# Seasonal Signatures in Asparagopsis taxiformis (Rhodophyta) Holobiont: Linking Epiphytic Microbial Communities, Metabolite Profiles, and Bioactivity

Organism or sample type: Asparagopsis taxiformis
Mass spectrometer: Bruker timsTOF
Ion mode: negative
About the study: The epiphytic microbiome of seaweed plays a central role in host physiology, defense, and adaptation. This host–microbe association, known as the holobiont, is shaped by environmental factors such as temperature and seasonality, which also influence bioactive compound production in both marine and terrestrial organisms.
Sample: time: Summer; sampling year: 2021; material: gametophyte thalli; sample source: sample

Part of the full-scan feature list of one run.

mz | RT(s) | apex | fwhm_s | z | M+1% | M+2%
492.6748 | 399 | 6.6e3 | 38 | - | - | -
265.1084 | 399 | 6.5e3 | 7 | - | - | -
166.9174 | 399 | 5.2e3 | 52 | - | - | -
496.6711 | 399 | 5.0e3 | 42 | - | - | -
145.0509 | 399 | 4.7e3 | 7 | - | - | -
294.8438 | 399 | 4.3e3 | 8 | - | - | -
425.1583 | 399 | 4.3e3 | 7 | - | - | -
209.1186 | 399 | 4.2e3 | 7 | - | - | -
656.6620 | 399 | 4.1e3 | 7 | - | - | -
473.0737 | 399 | 3.9e3 | 11 | - | - | -
658.6584 | 399 | 3.8e3 | 9 | - | - | -
822.4999 | 399 | 3.8e3 | 8 | - | - | -
513.0787 | 399 | 3.7e3 | 7 | - | - | -
824.4960 | 399 | 3.3e3 | 9 | - | - | -
364.7496 | 399 | 3.0e3 | 14 | - | - | -
582.8076 | 399 | 2.8e3 | 8 | - | - | -
584.8057 | 399 | 2.7e3 | 7 | - | - | -
366.7471 | 399 | 2.6e3 | 9 | - | - | -
471.0753 | 399 | 2.4e3 | 7 | - | - | -
778.5590 | 399 | 2.4e3 | 12 | - | - | -
780.5598 | 399 | 2.2e3 | 11 | - | - | -
384.7578 | 399 | 2.2e3 | 7 | - | - | -
274.8214 | 399 | 2.1e3 | 17 | - | - | -
820.5007 | 399 | 1.9e3 | 9 | - | - | -
776.5607 | 399 | 1.9e3 | 9 | - | - | -
744.6583 | 399 | 1.8e3 | 7 | - | - | -
622.9920 | 399 | 1.8e3 | 7 | - | - | -
636.5992 | 399 | 1.7e3 | 24 | - | - | -
664.7315 | 399 | 1.6e3 | 7 | - | - | -
490.6771 | 399 | 1.6e3 | 34 | - | - | -
380.7196 | 399 | 1.5e3 | 9 | - | - | -
746.6550 | 399 | 1.5e3 | 7 | - | - | -
318.7413 | 399 | 1.2e3 | 7 | - | - | -
494.6731 | 401 | 7.0e3 | 46 | - | - | -
543.0611 | 401 | 6.0e3 | 6 | - | - | -
297.1530 | 401 | 5.2e3 | 9 | - | - | -
442.6782 | 401 | 5.1e3 | 9 | - | - | -
545.0596 | 401 | 4.8e3 | 6 | - | - | -
510.7224 | 401 | 4.7e3 | 7 | - | - | -
512.7206 | 401 | 4.3e3 | 7 | - | - | -
230.8311 | 401 | 4.3e3 | 20 | - | - | -
842.4222 | 401 | 4.3e3 | 6 | - | - | -
226.8349 | 401 | 4.2e3 | 19 | - | - | -
478.5962 | 401 | 3.8e3 | 13 | - | - | -
484.5900 | 401 | 3.7e3 | 10 | - | - | -
826.5446 | 401 | 3.2e3 | 7 | - | - | -
514.7189 | 401 | 3.2e3 | 7 | - | - | -
824.5480 | 401 | 3.0e3 | 8 | - | - | -
396.6720 | 401 | 2.5e3 | 17 | - | - | -
362.7520 | 401 | 2.2e3 | 11 | - | - | -
624.9872 | 401 | 2.1e3 | 7 | - | - | -
118.9123 | 401 | 1.9e3 | 21 | - | - | -
252.8333 | 401 | 1.9e3 | 11 | - | - | -
177.0923 | 401 | 1.8e3 | 37 | - | - | -
182.9302 | 401 | 1.7e3 | 15 | - | - | -
636.6864 | 401 | 1.7e3 | 16 | - | - | -
642.6799 | 401 | 1.4e3 | 27 | - | - | -
426.6657 | 402 | 7.2e3 | 6 | - | - | -
346.7572 | 402 | 7.1e3 | 8 | - | - | -
840.4241 | 402 | 6.6e3 | 8 | - | - | -
344.7593 | 402 | 5.9e3 | 8 | - | - | -
416.1101 | 402 | 5.8e3 | 6 | - | - | -
348.7542 | 402 | 4.6e3 | 9 | - | - | -
836.4277 | 402 | 4.4e3 | 6 | - | - | -
214.0512 | 402 | 4.1e3 | 6 | - | - | -
444.6760 | 402 | 3.6e3 | 14 | - | - | -
440.6802 | 402 | 3.5e3 | 8 | - | - | -
350.7524 | 402 | 3.0e3 | 12 | - | - | -
616.5910 | 402 | 2.9e3 | 6 | - | - | -
762.4441 | 402 | 2.7e3 | 6 | - | - | -
814.4636 | 402 | 2.4e3 | 6 | - | - | -
712.5280 | 402 | 2.2e3 | 14 | - | - | -
404.6633 | 402 | 2.1e3 | 13 | - | - | -
812.4654 | 402 | 2.1e3 | 6 | - | - | -
420.6720 | 402 | 2.0e3 | 7 | - | - | -
710.5220 | 402 | 1.3e3 | 8 | - | - | -
160.9221 | 402 | 1.3e3 | 12 | - | - | -
682.5187 | 404 | 6.3e3 | 8 | - | - | -
686.5159 | 404 | 6.0e3 | 8 | - | - | -
541.7048 | 404 | 5.8e3 | 7 | - | - | -
618.5902 | 404 | 5.4e3 | 8 | - | - | -
620.5874 | 404 | 4.5e3 | 8 | - | - | -
766.4419 | 404 | 4.2e3 | 9 | - | - | -
764.4422 | 404 | 4.0e3 | 9 | - | - | -
539.7075 | 404 | 4.0e3 | 7 | - | - | -
556.7289 | 404 | 3.5e3 | 7 | - | - | -
688.5146 | 404 | 3.0e3 | 8 | - | - | -
638.6868 | 404 | 2.3e3 | 22 | - | - | -
626.6704 | 404 | 2.1e3 | 22 | - | - | -
576.7345 | 405 | 6.0e3 | 21 | - | - | -
543.7026 | 405 | 4.1e3 | 7 | - | - | -
340.9218 | 405 | 3.7e3 | 15 | - | - | -
594.7275 | 405 | 3.6e3 | 44 | - | - | -
380.8631 | 405 | 3.4e3 | 13 | - | - | -
530.7902 | 405 | 3.2e3 | 8 | - | - | -
596.7286 | 405 | 2.2e3 | 29 | - | - | -
532.7866 | 405 | 2.1e3 | 12 | - | - | -
356.9162 | 405 | 2.0e3 | 11 | - | - | -
378.8652 | 405 | 1.8e3 | 6 | - | - | -
552.7159 | 405 | 1.7e3 | 13 | - | - | -
291.1999 | 406 | 6.9e3 | 11 | - | - | -
334.8962 | 406 | 4.2e3 | 28 | - | - | -
478.7906 | 406 | 3.4e3 | 8 | - | - | -
376.8855 | 406 | 2.7e3 | 13 | - | - | -
338.9242 | 406 | 2.2e3 | 10 | - | - | -
342.9203 | 406 | 2.2e3 | 10 | - | - | -
380.8978 | 406 | 2.1e3 | 13 | - | - | -
276.8188 | 406 | 2.0e3 | 16 | - | - | -
256.9818 | 408 | 3.8e3 | 8 | - | - | -
382.8959 | 408 | 3.5e3 | 10 | - | - | -
550.7167 | 408 | 3.0e3 | 10 | - | - | -
141.0170 | 408 | 2.4e3 | 105 | - | - | -
544.7423 | 408 | 2.2e3 | 8 | - | - | -
312.8362 | 408 | 2.1e3 | 18 | - | - | -
384.8942 | 408 | 2.1e3 | 6 | - | - | -
376.9059 | 408 | 1.7e3 | 36 | - | - | -
546.7421 | 408 | 1.6e3 | 11 | - | - | -
560.6766 | 408 | 1.6e3 | 15 | - | - | -
316.0273 | 408 | 1.5e3 | 53 | - | - | -
262.8386 | 408 | 1.4e3 | 27 | - | - | -
284.9766 | 410 | 6.5e3 | 9 | - | - | -
558.7176 | 410 | 6.5e3 | 10 | - | - | -
286.9746 | 410 | 6.2e3 | 9 | - | - | -
378.7290 | 410 | 6.1e3 | 9 | - | - | -
376.7312 | 410 | 5.7e3 | 9 | - | - | -
223.1246 | 410 | 4.8e3 | 7 | - | - | -
460.8231 | 410 | 4.5e3 | 11 | - | - | -
613.0291 | 410 | 4.2e3 | 16 | - | - | -
260.8413 | 410 | 4.0e3 | 18 | - | - | -
466.8182 | 410 | 4.0e3 | 7 | - | - | -
548.7181 | 410 | 4.0e3 | 9 | - | - | -
586.7571 | 410 | 3.8e3 | 7 | - | - | -
546.7179 | 410 | 3.5e3 | 9 | - | - | -
589.7323 | 410 | 3.4e3 | 9 | - | - | -
568.7071 | 410 | 2.6e3 | 14 | - | - | -
394.7415 | 410 | 2.5e3 | 7 | - | - | -
591.7301 | 410 | 2.5e3 | 7 | - | - | -
588.7561 | 410 | 2.4e3 | 9 | - | - | -
323.1502 | 410 | 2.3e3 | 62 | - | - | -
568.7458 | 410 | 2.3e3 | 12 | - | - | -
640.7274 | 410 | 2.0e3 | 12 | - | - | -
144.9649 | 410 | 2.0e3 | 101 | - | - | -
350.8697 | 410 | 1.9e3 | 16 | - | - | -
103.0036 | 410 | 1.8e3 | 17 | - | - | -
374.9091 | 410 | 1.6e3 | 13 | - | - | -
322.7571 | 410 | 1.4e3 | 25 | - | - | -
644.6698 | 410 | 1.2e3 | 7 | - | - | -
442.8135 | 412 | 6.7e3 | 10 | - | - | -
258.8434 | 412 | 6.1e3 | 12 | - | - | -
352.8491 | 412 | 5.7e3 | 9 | - | - | -
448.8080 | 412 | 5.6e3 | 10 | - | - | -
452.8568 | 412 | 4.8e3 | 9 | - | - | -
294.8435 | 412 | 4.1e3 | 9 | - | - | -
540.7162 | 412 | 3.0e3 | 15 | - | - | -
454.8546 | 412 | 2.9e3 | 10 | - | - | -
296.8418 | 412 | 2.9e3 | 9 | - | - | -
514.8149 | 412 | 2.8e3 | 18 | - | - | -
450.8588 | 412 | 2.6e3 | 9 | - | - | -
516.8146 | 412 | 2.5e3 | 43 | - | - | -
598.7377 | 412 | 1.4e3 | 42 | - | - | -
578.7307 | 414 | 5.5e3 | 23 | - | - | -
359.1866 | 414 | 4.9e3 | 7 | - | - | -
472.9792 | 414 | 4.7e3 | 10 | - | - | -
902.4064 | 414 | 4.5e3 | 8 | - | - | -
580.7284 | 414 | 4.1e3 | 19 | - | - | -
904.4043 | 414 | 3.5e3 | 8 | - | - | -
900.4084 | 414 | 3.2e3 | 10 | - | - | -
614.7070 | 414 | 3.0e3 | 8 | - | - | -
616.7044 | 414 | 2.8e3 | 10 | - | - | -
292.8458 | 414 | 2.8e3 | 30 | - | - | -
470.9813 | 414 | 2.7e3 | 7 | - | - | -
702.5670 | 414 | 2.3e3 | 10 | - | - | -
474.9774 | 414 | 2.3e3 | 7 | - | - | -
570.7064 | 414 | 2.2e3 | 10 | - | - | -
482.6734 | 414 | 2.1e3 | 12 | - | - | -
612.7119 | 414 | 2.1e3 | 12 | - | - | -
480.6755 | 414 | 1.8e3 | 6 | - | - | -
704.5653 | 414 | 1.8e3 | 7 | - | - | -
118.9269 | 414 | 1.3e3 | 16 | - | - | -
562.5994 | 415 | 5.9e3 | 8 | - | - | -
594.6549 | 415 | 5.5e3 | 6 | - | - | -
564.5973 | 415 | 5.5e3 | 10 | - | - | -
718.5036 | 415 | 5.3e3 | 8 | - | - | -
728.4457 | 415 | 5.2e3 | 6 | - | - | -
720.5028 | 415 | 5.1e3 | 8 | - | - | -
722.4508 | 415 | 5.0e3 | 6 | - | - | -
374.7520 | 415 | 4.9e3 | 8 | - | - | -
372.7540 | 415 | 4.8e3 | 8 | - | - | -
662.6527 | 415 | 4.7e3 | 12 | - | - | -
286.8386 | 415 | 4.6e3 | 6 | - | - | -
400.7486 | 415 | 4.5e3 | 10 | - | - | -
402.7471 | 415 | 4.5e3 | 8 | - | - | -
598.6508 | 415 | 4.4e3 | 6 | - | - | -
544.7921 | 415 | 3.9e3 | 10 | - | - | -
716.5064 | 415 | 3.8e3 | 6 | - | - | -
680.5029 | 415 | 3.5e3 | 12 | - | - | -
722.5020 | 415 | 3.2e3 | 12 | - | - | -
560.6010 | 415 | 3.1e3 | 8 | - | - | -
320.8229 | 415 | 3.1e3 | 6 | - | - | -
566.5957 | 415 | 3.0e3 | 8 | - | - | -
682.5004 | 415 | 2.7e3 | 10 | - | - | -
336.9545 | 415 | 2.7e3 | 16 | - | - | -
542.7945 | 415 | 2.1e3 | 6 | - | - | -
572.7058 | 415 | 2.0e3 | 12 | - | - | -
376.7494 | 415 | 1.8e3 | 8 | - | - | -
684.4999 | 415 | 1.8e3 | 7 | - | - | -
792.5747 | 415 | 1.2e3 | 10 | - | - | -
430.7603 | 417 | 6.5e3 | 12 | - | - | -
433.2590 | 417 | 4.6e3 | 8 | - | - | -
334.9564 | 417 | 2.8e3 | 10 | - | - | -
287.0291 | 417 | 1.7e3 | 14 | - | - | -
546.7909 | 417 | 1.6e3 | 6 | - | - | -
480.6934 | 417 | 1.6e3 | 38 | - | - | -
264.9134 | 417 | 1.5e3 | 37 | - | - | -
320.8427 | 417 | 1.4e3 | 6 | - | - | -
244.9060 | 417 | 1.1e3 | 11 | - | - | -
484.7878 | 418 | 7.0e3 | 8 | - | - | -
418.8788 | 418 | 5.5e3 | 8 | - | - | -
414.8825 | 418 | 5.2e3 | 8 | - | - | -
612.6191 | 418 | 5.2e3 | 8 | - | - | -
236.7555 | 418 | 5.1e3 | 9 | - | - | -
424.7665 | 418 | 4.7e3 | 12 | - | - | -
625.0300 | 418 | 4.7e3 | 8 | - | - | -
536.7380 | 418 | 4.6e3 | 8 | - | - | -
618.6634 | 418 | 4.6e3 | 14 | - | - | -
544.5755 | 418 | 4.5e3 | 6 | - | - | -
242.7496 | 418 | 4.0e3 | 8 | - | - | -
460.8076 | 418 | 3.9e3 | 10 | - | - | -
598.6037 | 418 | 3.3e3 | 22 | - | - | -
454.8131 | 418 | 2.9e3 | 18 | - | - | -
486.7861 | 418 | 2.6e3 | 12 | - | - | -
466.7131 | 418 | 2.5e3 | 8 | - | - | -
416.9199 | 418 | 2.3e3 | 9 | - | - | -
474.7057 | 418 | 2.2e3 | 6 | - | - | -
616.6642 | 418 | 2.1e3 | 11 | - | - | -
506.6910 | 418 | 1.9e3 | 48 | - | - | -
664.6513 | 418 | 1.7e3 | 14 | - | - | -
378.8832 | 418 | 1.6e3 | 18 | - | - | -
266.9125 | 418 | 1.4e3 | 22 | - | - | -
418.9164 | 418 | 1.4e3 | 9 | - | - | -
363.0094 | 418 | 1.2e3 | 22 | - | - | -
626.6546 | 420 | 5.0e3 | 8 | - | - | -
546.7269 | 420 | 4.8e3 | 6 | - | - | -
548.5661 | 420 | 4.6e3 | 9 | - | - | -
668.6448 | 420 | 2.6e3 | 9 | - | - | -
380.8811 | 420 | 1.8e3 | 6 | - | - | -
320.7392 | 420 | 1.6e3 | 18 | - | - | -
332.7414 | 422 | 7.0e3 | 10 | - | - | -
422.6700 | 422 | 6.1e3 | 7 | - | - | -
426.6651 | 422 | 6.0e3 | 7 | - | - | -
550.5648 | 422 | 6.0e3 | 10 | - | - | -
635.0184 | 422 | 5.2e3 | 7 | - | - | -
305.2156 | 422 | 4.4e3 | 13 | - | - | -
552.5621 | 422 | 4.0e3 | 10 | - | - | -
670.6419 | 422 | 2.9e3 | 10 | - | - | -
334.7396 | 422 | 2.7e3 | 11 | - | - | -
560.5845 | 422 | 2.6e3 | 5 | - | - | -
672.6434 | 422 | 2.5e3 | 7 | 3 | 72 | -
328.7462 | 422 | 2.3e3 | 29 | - | - | -
550.7345 | 422 | 2.2e3 | 35 | - | - | -
274.1818 | 422 | 2.0e3 | 6 | - | - | -
344.8282 | 423 | 5.1e3 | 6 | - | - | -
269.2125 | 423 | 3.1e3 | 14 | - | - | -
556.7450 | 423 | 2.8e3 | 16 | - | - | -
318.7415 | 423 | 1.7e3 | 32 | - | - | -
558.7439 | 423 | 1.6e3 | 13 | - | - | -
366.7473 | 423 | 1.3e3 | 23 | - | - | -
164.9194 | 424 | 5.8e3 | 29 | - | - | -
225.1495 | 424 | 3.9e3 | 6 | - | - | -
514.8012 | 424 | 3.9e3 | 9 | - | - | -
782.5597 | 424 | 1.9e3 | 8 | - | - | -
548.7362 | 424 | 1.9e3 | 19 | - | - | -
716.4909 | 424 | 1.5e3 | 5 | - | - | -
510.8025 | 424 | 1.4e3 | 10 | - | - | -
353.2001 | 425 | 6.2e3 | 5 | - | - | -
628.6676 | 425 | 3.2e3 | 6 | - | - | -
638.6720 | 425 | 2.5e3 | 23 | - | - | -
384.7579 | 425 | 1.7e3 | 14 | - | - | -
784.5565 | 425 | 1.6e3 | 8 | - | - | -
296.7598 | 425 | 1.5e3 | 5 | - | - | -
318.0256 | 425 | 1.4e3 | 52 | - | - | -
626.6699 | 427 | 7.2e3 | 5 | - | - | -
178.8444 | 427 | 7.0e3 | 7 | - | - | -
676.6666 | 427 | 5.1e3 | 11 | - | - | -
678.6649 | 427 | 5.1e3 | 11 | - | - | -
180.8422 | 427 | 4.7e3 | 8 | - | - | -
538.7488 | 427 | 3.7e3 | 5 | - | - | -
674.6651 | 427 | 2.9e3 | 25 | - | - | -
636.6703 | 427 | 2.4e3 | 19 | - | - | -
752.5684 | 427 | 2.2e3 | 23 | - | - | -
118.9115 | 427 | 1.9e3 | 11 | - | - | -
750.5687 | 427 | 1.9e3 | 17 | - | - | -
640.6699 | 427 | 1.8e3 | 13 | - | - | -
464.6688 | 427 | 1.6e3 | 14 | - | - | -
720.5941 | 427 | 1.6e3 | 5 | - | - | -
718.5953 | 427 | 1.6e3 | 8 | - | - | -
120.9094 | 427 | 1.6e3 | 6 | - | - | -
335.0150 | 427 | 1.2e3 | 15 | - | - | -
522.7251 | 428 | 6.9e3 | 9 | - | - | -
608.6272 | 428 | 6.5e3 | 9 | - | - | -
138.9402 | 428 | 5.4e3 | 7 | - | - | -
704.5806 | 428 | 5.0e3 | 15 | - | - | -
702.5828 | 428 | 4.8e3 | 15 | - | - | -
140.9381 | 428 | 3.9e3 | 9 | - | - | -
706.5790 | 428 | 3.7e3 | 17 | - | - | -
680.6627 | 428 | 2.5e3 | 19 | - | - | -
297.2443 | 428 | 2.2e3 | 16 | - | - | -
758.4992 | 428 | 2.0e3 | 34 | - | - | -
700.5845 | 428 | 1.8e3 | 13 | - | - | -
708.5761 | 428 | 1.7e3 | 11 | - | - | -
601.5942 | 428 | 1.5e3 | 6 | - | - | -
760.4992 | 428 | 1.5e3 | 9 | - | - | -
748.5696 | 428 | 1.4e3 | 6 | - | - | -
527.0491 | 429 | 5.9e3 | 5 | - | - | -
210.8876 | 429 | 5.5e3 | 10 | - | - | -
572.5433 | 429 | 4.9e3 | 6 | - | - | -
574.5405 | 429 | 4.8e3 | 6 | - | - | -
525.0511 | 429 | 4.7e3 | 7 | - | - | -
446.7930 | 429 | 4.4e3 | 11 | - | - | -
688.5323 | 429 | 4.0e3 | 7 | - | - | -
440.7977 | 429 | 4.0e3 | 10 | - | - | -
595.0532 | 429 | 2.4e3 | 9 | - | - | -
881.3473 | 429 | 1.9e3 | 7 | - | - | -
520.7245 | 429 | 1.7e3 | 22 | - | - | -
690.5282 | 431 | 7.2e3 | 8 | - | - | -
451.9224 | 431 | 6.5e3 | 7 | - | - | -
300.8365 | 431 | 6.3e3 | 8 | - | - | -
489.0889 | 431 | 5.5e3 | 8 | - | - | -
573.0715 | 431 | 4.8e3 | 8 | - | - | -
624.4843 | 431 | 4.7e3 | 7 | - | - | -
286.8207 | 431 | 4.4e3 | 7 | - | - | -
335.8390 | 431 | 4.0e3 | 7 | - | - | -
190.8811 | 431 | 3.8e3 | 7 | - | - | -
696.5151 | 431 | 3.7e3 | 8 | - | - | -
284.8228 | 431 | 2.6e3 | 6 | - | - | -
208.9083 | 431 | 2.2e3 | 7 | - | - | -
796.8531 | 431 | 2.2e3 | 8 | - | - | -
252.7517 | 431 | 1.9e3 | 9 | - | - | -
250.7538 | 431 | 1.7e3 | 15 | - | - | -
512.6843 | 433 | 7.1e3 | 7 | - | - | -
714.9288 | 433 | 6.6e3 | 10 | - | - | -
590.6130 | 433 | 6.3e3 | 7 | - | - | -
596.6066 | 433 | 5.9e3 | 7 | - | - | -
510.6861 | 433 | 5.2e3 | 10 | - | - | -
514.6822 | 433 | 4.9e3 | 6 | - | - | -
530.7477 | 433 | 4.9e3 | 6 | - | - | -
508.6886 | 433 | 3.1e3 | 35 | - | - | -
432.7576 | 433 | 2.8e3 | 7 | - | - | -
235.1343 | 433 | 1.9e3 | 6 | - | - | -
588.6160 | 433 | 1.9e3 | 20 | - | - | -
144.9645 | 433 | 1.8e3 | 9 | - | - | -
666.9428 | 433 | 1.4e3 | 13 | - | - | -
456.6757 | 434 | 2.8e3 | 12 | - | - | -
372.7545 | 434 | 2.7e3 | 6 | - | - | -
454.6787 | 434 | 2.6e3 | 6 | - | - | -
242.8303 | 434 | 1.4e3 | 10 | - | - | -
292.8145 | 436 | 5.0e3 | 9 | - | - | -
309.1717 | 436 | 2.5e3 | 11 | - | - | -
640.5254 | 436 | 2.4e3 | 18 | - | - | -
552.7329 | 436 | 2.3e3 | 10 | - | - | -
409.2606 | 436 | 2.3e3 | 5 | - | - | -
676.6515 | 436 | 2.2e3 | 24 | - | - | -
626.6547 | 436 | 1.8e3 | 28 | - | - | -
642.5257 | 436 | 1.8e3 | 18 | - | - | -
554.7312 | 437 | 6.6e3 | 9 | - | - | -
558.7267 | 437 | 6.3e3 | 11 | - | - | -
710.5345 | 437 | 5.5e3 | 5 | - | - | -
564.6933 | 437 | 4.7e3 | 7 | - | - | -
712.5330 | 437 | 4.6e3 | 7 | - | - | -
382.8603 | 437 | 4.5e3 | 7 | - | - | -
378.8644 | 437 | 4.0e3 | 9 | - | - | -
708.5365 | 437 | 3.8e3 | 5 | - | - | -
162.9602 | 437 | 1.8e3 | 56 | - | - | -
716.5397 | 437 | 1.6e3 | 10 | - | - | -
754.5736 | 437 | 1.5e3 | 34 | - | - | -
598.6719 | 437 | 1.3e3 | 5 | - | - | -
538.7196 | 438 | 3.1e3 | 7 | - | - | -
756.5739 | 438 | 1.9e3 | 23 | - | - | -
696.6585 | 438 | 1.8e3 | 8 | - | - | -
694.6610 | 438 | 1.8e3 | 9 | - | - | -
606.7014 | 438 | 1.7e3 | 13 | - | - | -
796.4711 | 438 | 1.6e3 | 10 | - | - | -
758.5750 | 438 | 1.4e3 | 9 | - | - | -
622.6963 | 438 | 1.4e3 | 14 | - | - | -
536.7200 | 440 | 3.9e3 | 8 | - | - | -
295.2282 | 440 | 2.8e3 | 12 | - | - | -
636.6291 | 440 | 2.8e3 | 9 | - | - | -
534.7224 | 440 | 2.7e3 | 8 | - | - | -
592.7282 | 440 | 2.5e3 | 35 | - | - | -
596.7255 | 440 | 2.4e3 | 37 | - | - | -
508.7263 | 440 | 2.2e3 | 17 | - | - | -
335.2231 | 440 | 1.8e3 | 23 | - | - | -
228.9320 | 442 | 6.8e3 | 22 | - | - | -
730.5603 | 442 | 6.3e3 | 15 | - | - | -
780.5765 | 442 | 3.8e3 | 6 | - | - | -
680.5773 | 442 | 3.8e3 | 13 | - | - | -
778.5777 | 442 | 3.5e3 | 6 | - | - | -
692.5651 | 442 | 3.4e3 | 12 | - | - | -
782.5724 | 442 | 3.0e3 | 6 | - | - | -
646.6562 | 442 | 2.4e3 | 10 | - | - | -
